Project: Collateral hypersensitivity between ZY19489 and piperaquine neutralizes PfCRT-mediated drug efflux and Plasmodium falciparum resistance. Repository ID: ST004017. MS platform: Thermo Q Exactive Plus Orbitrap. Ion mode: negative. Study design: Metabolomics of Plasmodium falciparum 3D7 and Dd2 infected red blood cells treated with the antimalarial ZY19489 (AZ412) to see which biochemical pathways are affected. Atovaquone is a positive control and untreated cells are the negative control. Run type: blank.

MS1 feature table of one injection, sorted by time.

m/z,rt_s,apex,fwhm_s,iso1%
326.194,560,1.2e5,9,14
190.109,560,5.0e4,106,-
204.125,564,1.0e5,181,-
140.108,565,7.4e4,211,-
322.188,566,8.0e4,312,-
306.193,566,7.6e4,368,-
100.041,568,8.4e4,70,-
101.061,568,4.8e4,97,-
105.017,570,2.2e5,119,-
165.039,570,7.3e4,35,-
177.021,570,5.7e4,24,-
85.029,570,5.4e4,64,-
150.027,570,4.9e4,108,-
217.004,580,3.7e5,6,-
171.103,580,3.2e5,19,-
157.124,591,4.0e5,6,-
214.182,597,3.8e5,21,-
308.209,615,7.5e4,198,-
280.177,615,7.8e4,191,-
171.103,628,3.8e5,44,-
145.051,629,1.4e5,8,7
218.007,645,4.6e4,128,-
299.007,647,9.3e4,129,-
296.185,650,4.6e4,46,-
202.988,655,1.8e5,266,-
276.199,659,5.8e4,56,-
147.067,675,5.2e4,7,-
165.039,678,5.4e4,9,-
262.167,680,5.0e4,365,-
219.088,685,1.9e5,42,-
165.039,693,5.0e4,13,-
171.103,694,4.2e5,63,-
171.067,706,1.2e5,8,8
145.051,709,6.5e4,16,-
160.936,713,2.5e5,29,-
174.899,713,1.3e5,6,-
172.901,713,1.2e5,6,-
159.939,713,6.7e4,18,-
204.943,713,7.2e4,18,-
165.039,713,5.8e4,19,-
